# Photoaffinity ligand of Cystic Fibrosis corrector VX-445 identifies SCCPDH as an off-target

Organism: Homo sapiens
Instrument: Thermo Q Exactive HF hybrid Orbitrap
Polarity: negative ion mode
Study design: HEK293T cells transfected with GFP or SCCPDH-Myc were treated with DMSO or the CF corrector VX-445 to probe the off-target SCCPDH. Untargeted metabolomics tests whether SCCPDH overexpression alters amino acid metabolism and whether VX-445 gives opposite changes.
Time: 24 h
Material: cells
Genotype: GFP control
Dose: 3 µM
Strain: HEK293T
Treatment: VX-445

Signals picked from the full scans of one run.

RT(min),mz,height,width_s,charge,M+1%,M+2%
6.50,242.052,5.4e4,8,-,-,-
6.50,293.049,3.7e4,9,-,-,-
6.50,217.029,7.2e4,8,-,-,-
6.50,269.088,5.0e4,8,1,14,-
6.50,71.014,4.0e4,8,-,-,-
6.52,101.024,3.1e4,9,-,-,-
6.58,144.923,2.9e4,63,-,-,-
6.59,514.673,8.0e4,7,2,55,-
6.60,136.862,2.6e4,21,-,-,-
6.63,129.975,4.4e4,39,-,-,-
6.63,211.001,1.2e5,8,1,7,-
6.64,278.989,2.4e4,8,-,-,-
6.69,261.073,3.0e4,4,-,-,-
6.75,245.043,2.7e4,6,-,-,-
6.76,115.920,3.9e4,41,-,-,-
6.80,106.041,3.6e4,2,-,-,-
6.82,299.098,2.4e4,7,-,-,-
6.83,303.084,1.5e5,4,1,12,-
6.83,285.073,3.0e4,4,-,-,-
6.83,325.065,5.4e4,5,1,13,-
6.85,146.965,6.1e4,21,-,-,-
6.86,302.099,2.4e4,6,-,-,-
6.88,91.030,2.2e4,24,-,-,-
6.88,334.025,2.7e4,2,-,-,-
6.90,198.049,2.1e5,6,-,-,-
6.90,266.037,3.1e4,3,-,-,-
6.90,250.021,2.8e4,3,-,-,-
6.90,188.020,2.4e4,3,-,-,-
6.90,351.101,4.9e4,3,-,-,-
6.90,215.039,4.6e4,3,-,-,-
6.91,436.165,4.8e4,4,-,-,-
6.94,173.926,3.2e4,5,-,-,-
6.94,108.012,1.4e5,2,-,-,-
6.94,545.253,3.6e4,7,-,-,-
6.94,676.323,3.1e4,6,1,25,-
6.95,100.933,8.9e4,33,-,-,-
6.95,107.025,5.4e4,108,-,-,-
6.95,392.201,8.1e4,6,1,15,-
6.95,523.271,4.2e4,6,1,27,-
6.96,171.946,4.3e4,7,-,-,-
6.96,208.072,2.7e4,8,-,-,-
6.96,654.341,7.6e4,6,1,24,-
6.96,261.064,3.6e4,7,-,-,-
6.97,112.051,1.4e5,3,1,7,-
6.97,700.347,2.3e4,5,-,-,-
6.97,916.482,2.3e4,5,1,40,-
6.98,261.132,1.9e5,6,-,-,-
6.98,78.959,1.0e5,2,-,-,-
6.98,785.412,5.0e4,5,1,32,-
6.98,131.058,3.8e4,6,-,-,-
6.98,112.051,1.8e5,2,-,-,-
6.99,133.013,1.0e5,2,-,-,-
6.99,763.362,2.5e4,5,-,-,-
6.99,387.026,2.4e4,11,-,-,-
6.99,370.151,2.2e4,5,-,-,-
7.00,226.083,1.3e5,5,1,14,-
7.00,239.082,2.3e4,5,-,-,-
7.00,187.941,1.1e5,2,-,-,-
7.01,112.051,1.8e5,2,-,-,-
7.01,124.007,6.8e4,4,-,-,-
7.01,105.019,4.5e4,6,-,-,-
7.01,341.004,3.8e4,51,-,-,-
7.01,305.023,2.6e4,13,-,-,-
7.01,766.335,2.4e4,3,-,-,-
7.02,274.974,5.0e4,5,-,-,-
7.02,94.995,4.3e4,20,-,-,-
7.02,138.970,3.0e4,4,-,-,-
7.02,149.045,2.2e4,6,-,-,-
7.02,635.264,4.7e4,3,1,22,-
7.03,242.055,7.2e4,4,-,-,-
7.03,170.987,4.3e4,44,-,-,-
7.03,405.017,2.9e4,16,-,-,-
7.03,526.176,2.8e4,3,-,-,-
7.03,373.124,5.2e4,3,-,-,-
7.03,176.998,3.9e4,11,-,-,-
7.03,337.044,3.2e4,4,-,-,-
7.03,115.003,3.1e4,7,-,-,-
7.03,289.068,3.0e4,3,-,-,-
7.03,368.161,2.8e4,4,-,-,-
7.03,276.991,2.6e4,10,-,-,-
7.03,153.000,2.6e4,6,-,-,-
7.03,188.998,2.5e4,83,-,-,-
7.04,209.004,3.5e4,10,-,-,-
7.04,390.143,2.7e4,4,-,-,-
7.04,133.013,2.2e5,3,1,5,-
7.04,191.019,8.0e4,5,-,-,-
7.04,134.865,4.2e4,6,-,-,-
7.04,273.017,3.5e4,11,-,-,-
7.04,136.862,3.4e4,5,-,-,-
7.04,128.035,3.3e4,7,-,-,-
7.04,611.224,2.4e4,3,-,-,-
7.04,200.998,2.3e4,13,-,-,-
7.04,223.020,2.2e4,4,-,-,-
7.05,287.052,1.8e5,5,-,-,-
7.05,132.867,1.2e5,6,-,-,-
7.05,92.996,1.1e5,10,-,-,-
7.05,202.997,1.0e5,7,-,-,-
7.05,134.864,7.0e4,6,-,-,-
7.05,185.006,6.8e4,6,-,-,-
7.05,220.988,4.9e4,7,-,-,-
7.05,360.072,4.8e4,5,-,-,-
7.05,349.013,4.4e4,7,-,-,-
7.05,259.001,4.4e4,23,-,-,-
7.05,285.000,4.3e4,7,-,-,-
7.05,229.937,3.7e4,6,-,-,-
7.05,390.870,3.0e4,8,-,-,-
7.05,249.019,3.0e4,6,-,-,-
7.05,128.996,2.7e4,12,-,-,-
7.05,117.019,2.7e4,4,-,-,-
7.05,186.933,2.7e4,6,-,-,-
7.05,336.993,2.6e4,19,-,-,-
7.05,162.998,2.4e4,9,-,-,-
7.05,437.023,2.4e4,18,-,-,-
7.05,147.029,2.3e4,6,-,-,-
7.05,103.003,2.2e4,6,-,-,-
7.05,485.117,4.8e4,3,-,-,-
7.05,217.013,4.3e4,6,-,-,-
7.05,487.020,2.2e4,12,-,-,-
7.05,264.037,8.5e4,4,-,-,-
7.05,376.029,2.3e4,3,-,-,-
7.05,481.013,2.3e4,10,-,-,-
7.06,187.941,1.9e5,6,-,-,-
7.06,138.984,8.2e4,7,-,-,-
7.06,235.003,6.8e4,7,-,-,-
7.06,597.110,4.2e4,3,-,-,-
7.06,367.004,3.5e4,8,-,-,-
7.06,232.935,3.4e4,6,-,-,-
7.06,299.016,3.4e4,7,-,-,-
7.06,154.992,2.5e4,9,-,-,-
7.06,378.020,2.5e4,5,-,-,-
7.06,353.004,2.3e4,6,-,-,-
7.06,317.007,4.2e4,8,-,-,-
7.06,497.173,3.6e4,4,-,-,-
7.06,173.980,3.1e4,4,-,-,-
7.06,250.998,2.5e4,4,-,-,-
7.06,466.040,2.3e4,3,-,-,-
7.06,224.978,2.2e4,3,-,-,-
7.07,251.913,9.1e4,4,-,-,-
7.07,232.932,8.6e4,7,-,-,-
7.07,252.994,4.5e4,7,-,-,-
7.07,334.998,3.1e4,7,-,-,-
7.07,399.010,2.8e4,8,-,-,-
7.07,302.052,1.0e5,6,1,17,-
7.07,190.951,6.5e4,4,-,-,-
7.07,267.010,4.8e4,8,-,-,-
7.07,472.064,3.0e4,4,-,-,-
7.07,331.023,2.6e4,7,-,-,-
7.07,194.988,2.4e4,11,-,-,-
7.07,233.930,2.4e4,7,-,-,-
7.07,288.056,2.3e4,4,-,-,-
7.08,210.910,9.4e4,5,-,-,-
7.08,371.066,8.6e4,4,-,-,-
7.08,381.019,2.8e4,8,-,-,-
7.08,212.933,2.6e4,4,-,-,-
7.08,244.960,1.8e5,5,-,-,-
7.08,334.971,6.0e4,3,-,-,-
7.08,193.907,5.9e4,4,-,-,-
7.08,188.981,4.2e4,9,-,-,-
7.08,208.962,3.0e4,6,-,-,-
7.08,305.079,2.6e4,6,-,-,-
7.09,356.952,7.5e4,4,-,-,-
7.09,178.884,3.9e4,4,-,-,-
7.09,468.945,3.8e4,3,-,-,-
7.09,483.059,3.4e4,3,-,-,-
7.09,312.947,3.3e4,5,-,-,-
7.09,431.016,2.9e4,8,-,-,-
7.10,490.927,2.9e4,4,-,-,-
7.10,378.934,5.3e4,4,-,-,-
7.12,91.030,2.6e4,31,-,-,-
7.12,217.119,3.7e4,6,-,-,-
7.12,230.944,2.5e4,8,-,-,-
7.13,178.972,8.4e4,8,-,-,-
7.15,196.072,2.4e4,6,-,-,-
7.15,485.202,2.6e4,5,1,24,-
7.17,409.186,3.2e4,7,1,21,39
7.17,373.209,2.2e5,6,1,16,-
7.17,434.214,3.1e4,4,1,18,-
7.22,127.050,8.7e4,5,1,6,-
7.26,146.965,5.9e4,14,-,-,-
7.27,374.094,6.8e4,4,1,14,-
7.27,192.033,7.2e4,5,-,-,-
7.27,171.077,2.8e4,6,-,-,-
7.28,347.075,4.7e4,5,-,-,-
7.28,203.028,2.1e5,3,-,-,-
7.28,96.969,1.3e5,7,-,-,-
7.29,186.038,1.4e5,9,-,-,-
7.29,430.157,1.3e5,4,1,19,-
7.29,252.025,7.0e4,7,-,-,-
7.29,351.009,2.8e4,18,-,-,-
7.29,231.098,1.8e5,5,-,-,-
7.30,203.028,2.2e5,6,-,-,-
7.30,215.103,7.7e4,5,-,-,-
7.30,323.013,4.3e4,14,-,-,-
7.30,468.119,3.7e4,9,-,-,-
7.30,319.002,2.9e4,16,-,-,-
7.30,207.947,2.8e4,10,-,-,-
7.30,434.214,2.7e4,4,-,-,-
7.30,178.006,2.6e4,9,-,-,-
7.30,241.010,4.0e4,14,-,-,-
7.30,483.009,2.3e4,11,-,-,-
